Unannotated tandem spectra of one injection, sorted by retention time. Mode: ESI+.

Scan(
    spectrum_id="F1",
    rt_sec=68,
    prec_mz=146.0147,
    masses=np.array([93.107,97.995,104.999,105.981,106.999,114.984,115.981,116.003,118.001,123.990,124.993,125.010,134.919,136.999]),
    heights=np.array([11,21,12,10,54,19,12,100,12,81,11,21,24,20])
)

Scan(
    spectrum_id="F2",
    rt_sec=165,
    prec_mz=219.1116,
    masses=np.array([100.088,111.009,115.076,133.086,145.055,148.039,149.097,159.004,159.081,176.069,196.107,197.051,216.943,217.107]),
    heights=np.array([36,34,100,37,34,36,34,37,34,35,35,54,34,76])
)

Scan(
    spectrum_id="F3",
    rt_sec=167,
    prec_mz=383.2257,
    masses=np.array([185.114,186.118,213.120,219.096,222.108,231.100,237.088,249.105,251.122,291.081,349.196,363.169,364.197,381.189]),
    heights=np.array([100,18,8,15,14,11,8,9,11,9,10,14,12,28])
)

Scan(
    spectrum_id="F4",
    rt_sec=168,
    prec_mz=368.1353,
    masses=np.array([169.084,177.097,185.113,223.138,253.152,289.147,291.196,331.190,333.207,335.185,350.207,351.151,365.198,366.198]),
    heights=np.array([40,38,84,49,71,46,57,41,48,51,52,52,100,81])
)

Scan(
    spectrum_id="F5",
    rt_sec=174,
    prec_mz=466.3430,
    masses=np.array([159.119,171.115,193.147,201.090,241.104,246.039,249.112,251.124,293.167,412.285,413.284,430.293,431.299,448.306]),
    heights=np.array([15,18,20,16,21,20,23,33,21,97,95,100,34,31])
)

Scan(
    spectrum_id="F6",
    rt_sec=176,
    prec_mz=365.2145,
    masses=np.array([189.091,193.120,195.100,205.085,219.101,303.186,311.160,319.151,321.164,329.176,345.169,347.182,349.031,363.178]),
    heights=np.array([15,17,17,41,18,15,19,55,15,20,38,27,18,100])
)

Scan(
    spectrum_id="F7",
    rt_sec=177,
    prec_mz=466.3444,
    masses=np.array([135.119,157.101,197.130,209.131,227.143,241.102,319.240,337.251,338.246,412.285,413.288,430.297,431.291,448.305]),
    heights=np.array([13,10,9,11,12,11,11,30,12,100,23,40,16,19])
)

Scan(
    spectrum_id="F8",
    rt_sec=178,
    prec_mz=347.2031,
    masses=np.array([119.090,124.992,133.063,135.079,149.066,189.083,240.125,247.092,259.129,261.132,279.974,291.164,333.174,345.167]),
    heights=np.array([38,38,36,50,32,33,36,34,43,36,34,34,33,100])
)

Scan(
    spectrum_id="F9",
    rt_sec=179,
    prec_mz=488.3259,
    masses=np.array([93.070,120.138,127.076,201.087,221.108,224.134,228.093,237.116,278.122,354.175,413.270,470.289,485.228,486.232]),
    heights=np.array([38,43,51,38,39,43,41,39,46,41,100,51,58,89])
)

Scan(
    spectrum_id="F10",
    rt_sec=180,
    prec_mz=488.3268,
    masses=np.array([153.052,166.082,184.093,329.158,343.122,413.267,414.274,423.211,470.282,470.328,471.290,479.588,485.228,486.245]),
    heights=np.array([28,28,26,26,32,100,29,26,66,26,39,30,54,30])
)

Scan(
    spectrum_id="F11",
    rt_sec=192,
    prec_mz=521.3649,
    masses=np.array([155.105,192.004,206.153,232.172,260.098,262.216,293.126,353.662,361.280,373.279,423.264,424.268,429.243,460.271]),
    heights=np.array([12,12,12,15,12,19,12,13,20,100,33,14,12,12])
)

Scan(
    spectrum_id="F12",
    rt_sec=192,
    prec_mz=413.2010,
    masses=np.array([65.085,98.971,114.057,123.044,139.047,144.106,155.044,169.021,195.064,200.079,205.032,257.106,309.134,349.215]),
    heights=np.array([53,48,67,78,52,100,50,57,49,48,54,49,75,50])
)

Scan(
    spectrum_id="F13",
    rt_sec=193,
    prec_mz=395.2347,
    masses=np.array([172.051,187.093,189.087,195.102,203.079,207.104,214.124,236.975,241.099,267.118,297.189,376.169,393.192,393.220]),
    heights=np.array([47,55,39,44,37,73,43,40,47,100,44,42,49,47])
)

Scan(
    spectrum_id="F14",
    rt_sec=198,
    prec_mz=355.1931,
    masses=np.array([50.966,95.083,137.062,137.090,171.121,193.120,195.071,217.147,227.105,251.120,252.123,292.213,312.016,353.167]),
    heights=np.array([57,73,71,58,61,64,100,57,60,90,62,70,58,71])
)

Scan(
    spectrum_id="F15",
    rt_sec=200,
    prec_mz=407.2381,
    masses=np.array([163.003,176.068,183.152,187.116,209.153,221.070,230.126,231.133,289.152,331.045,378.233,401.485,404.245,405.226]),
    heights=np.array([55,68,60,58,60,57,57,59,60,61,58,60,100,69])
)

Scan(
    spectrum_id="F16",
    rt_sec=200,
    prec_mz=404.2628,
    masses=np.array([109.105,150.069,152.873,166.080,198.133,203.140,207.049,213.037,273.103,305.144,324.040,329.097,360.246,363.149]),
    heights=np.array([68,75,62,69,62,73,67,68,62,100,76,63,64,67])
)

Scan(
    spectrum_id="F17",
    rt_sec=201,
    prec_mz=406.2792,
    masses=np.array([144.103,163.105,166.084,173.084,184.131,197.127,222.109,293.142,294.101,329.176,355.180,395.680,403.245,404.238]),
    heights=np.array([48,45,100,45,68,44,49,44,57,61,46,56,45,89])
)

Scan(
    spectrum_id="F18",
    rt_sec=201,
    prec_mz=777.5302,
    masses=np.array([222.113,306.128,307.134,394.217,395.167,395.224,404.237,405.243,406.255,407.217,407.257,422.253,436.234,438.246]),
    heights=np.array([19,39,15,25,24,13,11,10,100,14,22,15,15,10])
)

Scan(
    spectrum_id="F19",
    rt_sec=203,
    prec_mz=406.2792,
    masses=np.array([166.083,205.088,211.066,223.076,235.093,255.888,279.103,329.170,330.054,331.189,381.157,388.225,389.250,404.245]),
    heights=np.array([72,36,49,35,34,36,37,59,33,51,33,39,35,100])
)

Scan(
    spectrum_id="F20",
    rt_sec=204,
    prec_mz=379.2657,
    masses=np.array([142.085,186.151,211.064,223.092,229.071,278.143,281.163,338.924,340.722,347.176,364.245,377.069,377.189,377.225]),
    heights=np.array([43,34,49,36,38,35,49,34,34,40,41,36,100,71])
)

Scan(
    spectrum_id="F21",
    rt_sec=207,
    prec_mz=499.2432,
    masses=np.array([199.027,214.081,223.089,263.185,264.193,299.108,309.135,320.190,334.782,351.125,382.210,395.163,396.163,404.208]),
    heights=np.array([36,31,43,32,37,100,31,36,35,32,36,40,36,38])
)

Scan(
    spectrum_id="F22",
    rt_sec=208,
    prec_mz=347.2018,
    masses=np.array([166.099,185.110,189.088,195.098,204.108,206.125,207.098,260.138,261.143,273.147,301.140,315.186,345.165,345.201]),
    heights=np.array([26,30,30,27,26,30,100,20,21,21,75,30,60,27])
)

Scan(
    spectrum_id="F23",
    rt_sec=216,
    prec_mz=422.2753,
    masses=np.array([164.066,211.063,221.103,222.113,253.089,302.133,320.147,321.149,347.184,348.182,387.239,404.239,405.236,420.234]),
    heights=np.array([6,4,10,4,6,4,100,23,4,4,4,27,7,11])
)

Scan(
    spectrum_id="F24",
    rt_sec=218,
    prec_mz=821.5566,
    masses=np.array([221.108,253.092,306.132,320.145,321.152,388.240,399.210,400.216,404.232,408.237,420.227,422.251,423.252,424.251]),
    heights=np.array([5,4,4,44,11,5,7,4,7,4,4,100,26,4])
)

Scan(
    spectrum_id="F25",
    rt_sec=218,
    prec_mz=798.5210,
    masses=np.array([320.146,339.187,397.181,399.214,400.214,401.181,401.224,402.222,404.237,408.229,420.243,422.246,423.252,424.264]),
    heights=np.array([19,5,4,100,21,4,6,4,10,5,6,14,8,5])
)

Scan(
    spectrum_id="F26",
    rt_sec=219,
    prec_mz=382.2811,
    masses=np.array([113.092,142.084,144.102,199.122,200.124,228.123,236.128,280.157,348.258,352.246,364.244,366.262,367.264,368.240]),
    heights=np.array([13,100,38,21,12,12,35,12,20,24,18,95,17,15])
)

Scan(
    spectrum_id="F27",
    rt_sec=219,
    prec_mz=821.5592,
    masses=np.array([222.111,253.090,306.140,320.146,321.148,399.207,404.239,406.253,420.236,422.251,423.252,424.258,425.244,441.221]),
    heights=np.array([5,4,7,83,13,5,28,6,5,100,20,6,4,8])
)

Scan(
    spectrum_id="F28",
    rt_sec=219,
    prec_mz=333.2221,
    masses=np.array([109.107,121.071,144.136,151.074,167.069,177.127,199.111,213.164,215.144,225.025,267.151,313.191,315.198,331.187]),
    heights=np.array([25,26,25,37,27,26,30,39,60,25,26,25,100,79])
)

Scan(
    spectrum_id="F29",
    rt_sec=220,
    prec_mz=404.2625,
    masses=np.array([121.051,142.085,143.090,144.101,166.083,201.112,220.091,222.110,306.129,349.244,367.263,383.262,384.264,402.220]),
    heights=np.array([25,25,37,24,100,33,35,30,62,27,27,42,49,61])
)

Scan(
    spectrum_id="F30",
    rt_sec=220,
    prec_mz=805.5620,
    masses=np.array([166.086,221.101,320.146,321.150,404.239,405.242,406.255,407.260,408.230,420.232,421.246,422.249,423.249,424.249]),
    heights=np.array([6,6,42,11,20,7,100,21,18,7,8,80,26,10])
)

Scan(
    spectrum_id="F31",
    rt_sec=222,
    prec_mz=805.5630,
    masses=np.array([306.133,320.148,321.155,376.214,404.234,405.247,406.256,407.257,408.261,420.231,422.250,423.251,437.187,438.260]),
    heights=np.array([11,58,12,14,10,10,100,42,10,26,86,20,11,10])
)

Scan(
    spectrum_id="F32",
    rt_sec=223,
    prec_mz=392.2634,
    masses=np.array([141.070,166.048,166.092,167.081,189.021,191.067,231.105,232.745,255.077,286.150,299.208,303.127,312.097,379.019]),
    heights=np.array([63,64,73,67,65,62,62,63,68,100,91,84,77,63])
)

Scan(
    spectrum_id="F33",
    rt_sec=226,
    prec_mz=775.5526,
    masses=np.array([166.083,222.109,319.086,374.231,388.217,390.229,391.210,392.241,393.244,394.216,406.256,407.258,408.258,451.090]),
    heights=np.array([5,5,3,8,4,9,11,96,26,7,100,30,5,4])
)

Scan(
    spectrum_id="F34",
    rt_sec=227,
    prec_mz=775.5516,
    masses=np.array([166.085,208.095,222.110,306.130,320.143,374.231,375.215,391.212,392.239,393.242,394.246,406.256,407.259,408.261]),
    heights=np.array([4,4,4,4,4,4,4,4,84,29,11,100,23,6])
)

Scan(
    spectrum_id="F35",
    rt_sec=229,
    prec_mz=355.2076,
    masses=np.array([144.108,212.157,215.106,236.843,275.165,277.173,281.171,297.150,312.172,321.137,348.248,351.215,352.247,353.203]),
    heights=np.array([71,96,74,64,88,73,65,99,100,85,75,81,89,93])
)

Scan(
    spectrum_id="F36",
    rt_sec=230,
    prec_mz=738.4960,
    masses=np.array([144.100,151.082,163.074,166.084,223.062,236.130,345.021,355.190,356.180,394.165,404.240,406.254,407.257,735.424]),
    heights=np.array([8,7,7,7,7,7,8,36,14,7,7,100,23,10])
)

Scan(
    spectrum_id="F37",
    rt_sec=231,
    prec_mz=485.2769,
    masses=np.array([166.083,176.105,191.065,198.015,202.133,239.090,319.079,344.652,354.201,403.772,406.256,407.261,408.261,438.201]),
    heights=np.array([18,10,11,10,12,10,10,10,12,15,100,20,17,10])
)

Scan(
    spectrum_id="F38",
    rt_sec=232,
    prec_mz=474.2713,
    masses=np.array([105.068,138.967,166.083,193.053,222.112,297.135,304.108,395.928,406.255,407.258,408.258,446.932,458.291,459.263]),
    heights=np.array([6,6,13,7,12,6,6,7,100,25,6,6,6,8])
)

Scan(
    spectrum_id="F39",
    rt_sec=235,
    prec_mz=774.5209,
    masses=np.array([166.088,222.107,237.098,271.075,280.117,390.222,391.245,392.241,393.243,404.239,406.254,407.258,408.244,423.248]),
    heights=np.array([11,10,12,11,10,20,18,30,22,19,100,32,18,9])
)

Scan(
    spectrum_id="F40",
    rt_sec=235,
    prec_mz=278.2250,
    masses=np.array([124.072,125.134,132.087,158.109,161.100,162.975,197.150,207.104,210.170,249.136,258.079,259.164,265.183,276.208]),
    heights=np.array([60,50,51,51,54,52,51,56,59,53,55,75,51,100])
)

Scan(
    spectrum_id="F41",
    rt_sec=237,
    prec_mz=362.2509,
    masses=np.array([187.020,193.158,194.166,195.099,203.008,203.104,244.142,290.215,325.187,344.218,350.707,359.241,360.206,360.250]),
    heights=np.array([6,100,13,8,6,6,6,9,6,16,7,10,8,12])
)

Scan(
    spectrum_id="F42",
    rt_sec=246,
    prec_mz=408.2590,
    masses=np.array([140.051,144.103,154.123,166.084,208.094,236.091,238.093,275.186,292.116,344.178,345.195,347.196,390.227,406.257]),
    heights=np.array([11,15,18,20,15,34,16,11,100,10,26,11,13,56])
)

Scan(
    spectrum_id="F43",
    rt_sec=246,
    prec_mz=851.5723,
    masses=np.array([166.083,221.101,222.109,306.131,307.133,308.139,404.240,405.245,406.255,407.256,422.250,452.262,453.265,454.270]),
    heights=np.array([7,4,4,100,19,4,23,3,16,4,10,75,16,7])
)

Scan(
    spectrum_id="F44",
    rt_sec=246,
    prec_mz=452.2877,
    masses=np.array([129.966,142.998,166.085,199.117,222.104,258.089,306.133,307.133,404.236,405.242,406.254,411.252,422.245,448.933]),
    heights=np.array([14,12,22,12,17,12,100,24,27,18,17,13,15,12])
)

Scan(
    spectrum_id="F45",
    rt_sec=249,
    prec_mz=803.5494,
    masses=np.array([164.065,166.083,292.115,306.132,307.135,400.266,404.241,405.242,406.255,407.258,408.235,409.240,422.250,423.257]),
    heights=np.array([9,7,23,44,6,9,100,25,64,12,31,9,53,11])
)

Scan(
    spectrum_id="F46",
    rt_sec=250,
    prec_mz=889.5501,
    masses=np.array([166.082,201.122,222.109,306.129,307.134,404.240,422.251,423.250,444.227,490.237,491.244,492.243,843.488,844.495]),
    heights=np.array([14,19,49,100,35,20,94,38,35,66,16,10,19,11])
)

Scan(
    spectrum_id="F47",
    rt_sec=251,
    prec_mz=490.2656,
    masses=np.array([164.061,166.083,181.073,198.050,222.110,253.087,298.100,306.130,307.134,404.245,422.180,422.250,423.254,424.254]),
    heights=np.array([5,14,6,8,11,5,5,63,14,10,5,100,31,6])
)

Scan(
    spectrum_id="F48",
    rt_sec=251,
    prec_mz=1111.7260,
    masses=np.array([222.109,306.132,313.135,404.237,422.250,423.251,424.248,444.235,710.414,711.406,712.396,713.404,714.407,843.526]),
    heights=np.array([18,29,48,12,63,21,12,12,14,11,100,36,22,13])
)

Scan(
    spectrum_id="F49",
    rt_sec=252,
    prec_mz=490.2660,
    masses=np.array([166.083,201.126,221.105,222.112,223.112,253.101,268.069,276.117,306.130,307.137,422.251,423.249,424.250,444.230]),
    heights=np.array([9,9,5,17,8,5,6,5,54,16,100,35,6,5])
)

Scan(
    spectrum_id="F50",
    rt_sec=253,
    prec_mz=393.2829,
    masses=np.array([114.059,144.097,150.065,151.119,153.171,193.108,234.155,242.113,246.092,247.086,254.133,322.108,357.210,366.264]),
    heights=np.array([56,100,55,58,55,64,58,89,57,57,57,65,84,61])
)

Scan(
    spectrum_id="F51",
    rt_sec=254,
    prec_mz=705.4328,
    masses=np.array([164.066,166.085,221.096,222.109,306.130,307.133,308.135,388.250,404.239,422.251,423.253,424.253]),
    heights=np.array([2,3,3,4,100,18,3,3,2,90,20,6])
)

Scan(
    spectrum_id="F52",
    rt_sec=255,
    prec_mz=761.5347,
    masses=np.array([166.083,222.108,306.132,307.134,362.230,363.233,422.252,423.253,424.258]),
    heights=np.array([3,2,28,4,46,12,100,19,3])
)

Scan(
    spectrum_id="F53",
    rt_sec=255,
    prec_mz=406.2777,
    masses=np.array([121.050,146.107,164.064,166.082,219.080,226.757,237.223,292.118,317.216,340.185,340.692,353.202,403.277,404.238]),
    heights=np.array([11,17,10,16,11,11,13,37,10,11,13,11,15,100])
)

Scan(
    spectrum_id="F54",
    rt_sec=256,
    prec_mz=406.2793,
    masses=np.array([157.094,164.068,166.083,222.108,236.084,237.104,292.118,317.674,328.111,369.266,388.244,389.244,390.222,404.241]),
    heights=np.array([6,9,23,10,8,8,21,5,5,13,22,10,8,100])
)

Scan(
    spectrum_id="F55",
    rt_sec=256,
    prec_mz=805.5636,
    masses=np.array([164.068,166.082,222.109,292.114,306.131,307.133,388.244,404.240,405.243,406.256,407.259,408.252,422.250,423.254]),
    heights=np.array([3,3,4,3,39,9,6,35,13,100,24,4,48,14])
)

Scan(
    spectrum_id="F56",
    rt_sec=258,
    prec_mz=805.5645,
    masses=np.array([166.084,222.109,306.132,307.134,388.244,404.241,405.243,406.257,407.259,408.260,422.251,423.254]),
    heights=np.array([3,3,28,4,6,13,3,100,18,3,42,9])
)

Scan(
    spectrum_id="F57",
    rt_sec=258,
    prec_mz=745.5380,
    masses=np.array([166.083,222.108,306.132,350.238,362.230,363.229,388.243,404.238,405.240,406.256,407.259,408.263,422.249,423.256]),
    heights=np.array([6,4,17,4,29,9,7,16,4,100,27,5,18,5])
)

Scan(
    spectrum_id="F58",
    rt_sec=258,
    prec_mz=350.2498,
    masses=np.array([126.955,138.096,147.015,163.008,175.066,177.161,190.092,195.078,205.158,208.027,241.104,266.079,307.125,310.868]),
    heights=np.array([100,70,79,71,81,86,87,89,78,71,78,73,87,86])
)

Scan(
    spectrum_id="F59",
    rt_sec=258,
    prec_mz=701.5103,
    masses=np.array([166.082,201.122,221.098,222.109,306.131,307.131,362.230,363.233,364.234,405.247,406.254,407.255,422.251,423.253]),
    heights=np.array([5,7,7,13,37,8,100,31,5,6,20,7,54,7])
)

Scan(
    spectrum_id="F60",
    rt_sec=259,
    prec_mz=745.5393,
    masses=np.array([166.084,292.108,306.132,347.219,350.229,362.230,363.234,388.243,404.240,405.247,406.256,407.259,408.262,422.250]),
    heights=np.array([6,3,9,3,4,34,5,11,6,6,100,21,3,11])
)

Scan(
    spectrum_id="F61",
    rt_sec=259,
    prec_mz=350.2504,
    masses=np.array([74.051,126.066,164.077,194.083,205.095,222.113,241.114,244.049,245.144,249.202,277.101,321.141,343.187,348.255]),
    heights=np.array([52,51,46,48,47,51,53,47,46,54,48,68,60,100])
)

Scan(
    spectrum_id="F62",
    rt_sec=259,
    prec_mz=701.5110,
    masses=np.array([166.085,222.111,243.108,306.131,307.134,362.231,363.232,364.236,406.255,407.256,420.275,422.250,423.252,424.250]),
    heights=np.array([6,15,2,20,4,100,29,7,18,4,2,26,7,2])
)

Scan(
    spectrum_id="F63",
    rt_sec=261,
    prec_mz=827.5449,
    masses=np.array([166.084,221.101,222.111,306.130,307.134,308.135,309.140,362.229,406.254,422.250,423.255,424.257,425.259,490.242]),
    heights=np.array([6,6,10,100,71,49,8,7,6,69,79,67,20,6])
)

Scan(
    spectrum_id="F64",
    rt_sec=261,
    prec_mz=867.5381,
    masses=np.array([306.130,406.254,422.221,438.220,440.230,466.222,466.276,467.226,468.230,469.229,474.240,804.465,821.484,822.484]),
    heights=np.array([34,21,32,17,21,100,15,32,26,15,16,13,29,18])
)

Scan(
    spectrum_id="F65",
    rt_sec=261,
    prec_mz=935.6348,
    masses=np.array([221.100,291.188,306.132,307.133,308.137,404.240,406.254,420.197,422.248,490.312,491.313,536.318,537.324,538.327]),
    heights=np.array([7,8,92,13,7,15,7,4,8,9,4,100,27,7])
)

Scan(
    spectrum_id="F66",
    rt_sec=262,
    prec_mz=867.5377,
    masses=np.array([256.085,306.132,406.256,420.210,422.223,423.220,438.220,440.231,466.224,466.274,467.223,468.228,621.349,821.485]),
    heights=np.array([18,34,39,21,62,28,19,25,100,17,33,42,21,42])
)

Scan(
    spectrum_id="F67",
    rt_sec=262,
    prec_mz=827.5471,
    masses=np.array([166.081,222.111,306.131,307.135,308.135,309.141,388.240,405.246,406.255,422.251,423.254,424.257,425.259,428.236]),
    heights=np.array([8,7,87,66,45,9,5,6,5,60,100,76,23,6])
)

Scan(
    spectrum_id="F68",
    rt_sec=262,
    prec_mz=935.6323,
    masses=np.array([221.101,222.110,291.188,306.131,307.132,404.240,405.242,406.256,422.245,490.309,491.320,536.319,537.322,538.328]),
    heights=np.array([5,3,5,100,13,14,4,9,3,10,3,73,23,5])
)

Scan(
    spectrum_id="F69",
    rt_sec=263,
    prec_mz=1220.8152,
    masses=np.array([222.108,284.082,306.130,409.160,420.208,422.250,423.251,438.214,440.229,468.225,821.496,822.495,837.478,838.483]),
    heights=np.array([20,17,34,27,28,100,41,37,18,20,38,30,59,25])
)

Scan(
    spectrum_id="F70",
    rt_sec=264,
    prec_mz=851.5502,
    masses=np.array([164.066,306.131,307.131,339.081,404.239,406.271,422.251,423.251,450.219,452.261,453.266,454.257,466.218,621.340]),
    heights=np.array([19,98,30,18,20,17,39,25,17,100,17,17,21,19])
)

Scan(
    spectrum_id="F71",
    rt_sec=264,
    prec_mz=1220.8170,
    masses=np.array([222.107,306.131,307.137,404.240,420.205,422.251,423.254,424.253,438.219,821.508,822.510,837.475,838.486,839.495]),
    heights=np.array([10,31,7,7,12,100,25,9,13,61,23,25,12,10])
)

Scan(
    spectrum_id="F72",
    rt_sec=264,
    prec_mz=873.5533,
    masses=np.array([303.119,306.131,307.137,352.175,353.185,361.180,361.680,406.254,410.238,420.206,422.252,476.276,490.236,675.903]),
    heights=np.array([36,72,31,20,22,24,20,100,44,18,65,77,28,25])
)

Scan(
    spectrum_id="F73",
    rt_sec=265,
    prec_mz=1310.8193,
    masses=np.array([198.049,201.123,222.109,223.113,252.059,298.100,404.239,422.250,423.259,426.218,512.218,865.476,866.471,911.482]),
    heights=np.array([38,30,100,20,23,31,32,44,24,22,42,63,33,38])
)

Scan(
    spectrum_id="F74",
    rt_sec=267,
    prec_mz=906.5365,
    masses=np.array([222.109,306.128,307.132,404.239,422.251,423.250,460.198,506.198,506.303,507.228,507.286,508.231,512.215,859.456]),
    heights=np.array([40,81,21,16,100,17,18,17,17,83,19,23,17,39])
)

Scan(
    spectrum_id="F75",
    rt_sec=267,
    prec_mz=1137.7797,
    masses=np.array([201.121,222.109,306.132,307.134,339.188,422.250,423.257,424.251,738.448,739.457,740.453,741.427,837.479,843.498]),
    heights=np.array([9,15,35,11,30,100,11,9,78,21,14,11,7,10])
)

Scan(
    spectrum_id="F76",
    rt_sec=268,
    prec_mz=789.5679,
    masses=np.array([222.110,306.129,388.237,390.224,391.188,393.255,404.239,405.244,406.255,407.258,408.263,422.252,423.247,618.874]),
    heights=np.array([5,18,6,13,5,8,38,19,100,23,13,24,6,5])
)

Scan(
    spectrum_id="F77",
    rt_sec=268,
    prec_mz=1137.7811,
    masses=np.array([201.119,223.113,276.118,306.130,331.136,339.193,406.250,422.253,423.254,738.455,739.453,742.450,844.495,881.443]),
    heights=np.array([10,14,12,25,10,32,13,100,18,55,18,11,14,12])
)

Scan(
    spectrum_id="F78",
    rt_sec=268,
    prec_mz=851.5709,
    masses=np.array([177.126,302.055,306.131,307.139,336.141,384.146,406.255,422.251,450.242,452.219,452.261,454.268,466.219,548.190]),
    heights=np.array([8,9,100,16,13,9,14,53,11,15,29,13,15,10])
)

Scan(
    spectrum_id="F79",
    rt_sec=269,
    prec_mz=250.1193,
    masses=np.array([109.099,135.116,154.017,154.081,172.024,179.110,182.118,207.108,207.972,211.106,215.101,221.121,229.113,231.932]),
    heights=np.array([80,60,60,70,74,44,61,44,44,57,57,74,100,45])
)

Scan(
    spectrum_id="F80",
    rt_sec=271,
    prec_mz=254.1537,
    masses=np.array([103.075,155.143,159.074,180.101,211.097,212.113,215.104,221.123,222.124,226.109,229.118,230.122,233.067,252.105]),
    heights=np.array([46,48,45,98,84,65,71,43,43,50,88,63,70,100])
)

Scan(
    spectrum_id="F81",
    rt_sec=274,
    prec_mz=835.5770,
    masses=np.array([164.066,166.083,228.120,250.105,268.113,306.131,320.147,321.149,422.250,423.252,436.266,437.269,438.224,438.269]),
    heights=np.array([5,11,5,28,6,12,68,12,39,11,100,28,17,6])
)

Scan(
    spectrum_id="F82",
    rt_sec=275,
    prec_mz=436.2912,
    masses=np.array([178.080,180.099,195.082,228.121,234.110,235.113,236.127,266.078,278.099,279.104,320.147,321.147,376.200,418.256]),
    heights=np.array([9,23,7,10,10,10,12,12,37,7,100,43,13,13])
)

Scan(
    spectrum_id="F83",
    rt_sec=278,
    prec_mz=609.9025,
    masses=np.array([144.101,154.085,228.123,229.127,250.103,254.139,324.163,324.663,346.170,347.687,393.189,401.742,420.205,438.215]),
    heights=np.array([23,29,100,31,21,21,22,21,28,21,30,37,45,23])
)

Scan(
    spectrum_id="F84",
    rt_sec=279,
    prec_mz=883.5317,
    masses=np.array([250.105,266.070,272.087,284.080,302.089,353.136,409.164,410.169,419.150,422.252,439.176,490.237,493.186,494.188]),
    heights=np.array([32,62,20,85,30,12,76,15,19,13,12,36,100,25])
)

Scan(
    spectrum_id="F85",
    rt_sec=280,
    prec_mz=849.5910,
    masses=np.array([236.123,250.105,320.147,321.150,336.121,365.098,404.236,418.255,436.267,437.270,438.271,450.242,452.245,453.242]),
    heights=np.array([3,4,69,17,4,3,4,3,100,30,6,4,8,4])
)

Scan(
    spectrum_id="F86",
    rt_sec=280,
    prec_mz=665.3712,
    masses=np.array([180.100,250.103,266.074,278.099,285.089,294.083,307.118,320.144,321.153,322.157,393.133,422.248,436.267,437.269]),
    heights=np.array([13,26,12,10,12,10,10,90,21,11,10,9,100,24])
)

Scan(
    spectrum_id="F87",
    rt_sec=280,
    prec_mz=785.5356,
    masses=np.array([166.083,250.105,390.258,404.240,405.243,406.251,407.261,422.250]),
    heights=np.array([4,3,2,100,15,10,3,2])
)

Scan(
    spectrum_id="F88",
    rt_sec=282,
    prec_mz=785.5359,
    masses=np.array([166.083,222.109,250.107,404.240,405.243,406.254]),
    heights=np.array([4,3,4,100,20,14])
)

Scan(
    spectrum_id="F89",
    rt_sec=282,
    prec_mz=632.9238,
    masses=np.array([154.088,166.085,228.122,238.033,250.104,251.113,332.136,401.755,404.240,405.242,406.252,407.257,422.255,433.255]),
    heights=np.array([5,5,8,5,11,5,4,5,100,27,34,7,7,7])
)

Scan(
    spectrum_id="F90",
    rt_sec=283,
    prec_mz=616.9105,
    masses=np.array([144.101,154.086,182.083,228.122,250.108,254.140,266.069,302.090,306.131,324.162,404.236,409.160,417.245,493.186]),
    heights=np.array([44,49,24,100,29,29,44,36,25,24,38,57,25,32])
)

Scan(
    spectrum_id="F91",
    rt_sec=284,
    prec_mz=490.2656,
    masses=np.array([142.091,161.998,166.085,198.050,201.130,228.122,247.093,250.104,251.114,252.111,272.087,272.112,306.126,422.252]),
    heights=np.array([12,14,27,23,12,23,21,100,31,15,16,12,23,46])
)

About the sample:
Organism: Cyanobacteria
Instrument: maXis
Preparation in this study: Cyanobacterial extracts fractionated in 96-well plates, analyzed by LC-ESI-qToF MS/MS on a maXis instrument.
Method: LC-ESI-qToF MS/MS, maXis
Study: Cyanobacteria
